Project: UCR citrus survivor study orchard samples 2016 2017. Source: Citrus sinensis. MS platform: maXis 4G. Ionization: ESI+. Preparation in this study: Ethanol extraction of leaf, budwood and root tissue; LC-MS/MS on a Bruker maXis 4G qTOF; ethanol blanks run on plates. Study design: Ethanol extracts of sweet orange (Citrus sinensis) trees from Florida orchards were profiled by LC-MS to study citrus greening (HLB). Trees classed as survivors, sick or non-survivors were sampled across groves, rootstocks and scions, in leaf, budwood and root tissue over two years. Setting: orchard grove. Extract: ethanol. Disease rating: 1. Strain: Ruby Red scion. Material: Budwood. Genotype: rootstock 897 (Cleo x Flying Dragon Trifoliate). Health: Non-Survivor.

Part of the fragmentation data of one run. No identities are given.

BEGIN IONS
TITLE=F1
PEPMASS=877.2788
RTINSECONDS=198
147.0434 20
175.0394 195
177.0494 20
181.0506 20
207.0658 999
208.0665 66
225.0765 33
351.1042 50
352.1159 22
355.1172 22
369.1185 122
END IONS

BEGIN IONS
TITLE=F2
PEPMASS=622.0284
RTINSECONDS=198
167.0697 41
168.0730 31
175.0378 85
191.0752 51
207.0629 245
209.0758 33
267.9383 40
277.0847 36
285.9492 33
290.9302 30
317.0633 54
317.1008 121
325.1040 32
369.1151 83
393.9678 34
540.0056 71
558.0147 35
622.0292 999
END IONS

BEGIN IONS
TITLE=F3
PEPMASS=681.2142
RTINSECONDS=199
133.0291 250
137.0607 103
149.0594 245
177.0505 217
207.0670 167
227.0525 111
325.1089 999
326.1106 237
337.1491 103
339.0679 117
345.0536 200
345.0850 114
354.1048 122
355.1214 250
360.0760 153
375.1019 512
376.1093 125
530.1602 131
END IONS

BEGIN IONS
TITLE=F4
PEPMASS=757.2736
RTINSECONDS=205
131.0505 172
133.0665 130
151.0450 143
161.0605 413
162.0646 151
177.0544 458
191.0700 911
192.0711 118
193.0851 999
207.0671 437
287.0948 187
305.0802 189
309.1123 128
325.1087 292
337.1069 342
339.1202 197
355.1169 325
367.1206 157
END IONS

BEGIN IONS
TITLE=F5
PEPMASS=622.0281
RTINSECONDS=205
137.0589 46
173.0620 39
177.0564 126
207.0614 45
208.0660 29
209.0813 48
248.9124 29
248.9818 33
287.9445 30
317.0521 37
337.1050 40
353.9450 53
355.1194 42
393.9749 41
455.9742 33
540.0044 79
558.0084 33
622.0296 999
END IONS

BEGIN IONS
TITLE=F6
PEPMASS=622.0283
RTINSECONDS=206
145.0486 37
147.0430 42
167.0722 52
177.0556 74
201.0595 32
207.0701 81
247.9307 37
287.9462 51
317.0666 40
325.1082 38
331.9558 35
337.1063 32
355.1155 46
413.9818 42
475.9953 50
477.9945 69
540.0047 111
622.0303 999
END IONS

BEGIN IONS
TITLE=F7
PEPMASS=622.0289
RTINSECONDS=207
145.0525 20
163.0744 35
177.0536 33
207.0654 55
227.9255 21
245.9419 40
305.0795 31
325.1035 38
337.1037 62
355.1178 150
367.1157 22
373.1362 20
393.9697 44
517.1528 22
540.0035 37
558.0140 24
619.2700 25
622.0304 999
END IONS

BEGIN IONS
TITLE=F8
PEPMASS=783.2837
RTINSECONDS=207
137.0578 230
147.0437 97
161.0583 104
175.0402 177
177.0546 331
179.0723 113
201.0534 450
207.0667 121
231.0617 136
249.1111 128
293.0804 178
325.1052 562
326.1162 139
337.1058 151
355.0680 118
355.1191 999
517.1694 246
781.2458 133
END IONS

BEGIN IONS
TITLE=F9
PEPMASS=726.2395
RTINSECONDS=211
151.0401 342
153.0537 317
207.0637 428
265.0872 148
293.0812 232
310.0851 168
321.0753 277
325.1008 160
336.0923 147
353.1025 999
354.1056 269
355.1268 157
365.0981 422
366.1031 147
383.1135 257
500.1609 184
579.1849 598
580.1853 365
END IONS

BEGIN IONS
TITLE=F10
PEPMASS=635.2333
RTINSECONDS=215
131.0484 151
147.0420 102
161.0568 158
175.0353 119
191.0724 122
207.0307 146
207.0646 999
208.0661 202
283.1118 100
287.0926 319
311.0957 146
325.1024 209
329.1035 105
337.1083 207
369.1246 226
375.1430 114
633.1782 114
633.2521 146
END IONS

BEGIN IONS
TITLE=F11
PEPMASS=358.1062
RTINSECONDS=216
85.0279 150
129.0553 147
153.0190 226
203.0226 72
207.0667 71
219.0178 118
237.0307 77
259.0399 83
287.0904 400
291.0342 81
305.0524 95
317.0795 524
326.0846 389
335.0917 999
336.0957 76
337.0750 69
338.1171 82
343.0422 70
END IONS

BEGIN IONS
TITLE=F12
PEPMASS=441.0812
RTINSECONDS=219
137.0563 56
153.0524 85
175.0686 88
177.1645 113
179.1785 55
195.1707 100
219.0132 58
227.0285 56
231.0523 70
249.0505 88
266.0600 65
277.0765 58
315.1375 77
339.1149 56
381.2143 67
390.0963 56
418.1069 76
441.0820 999
END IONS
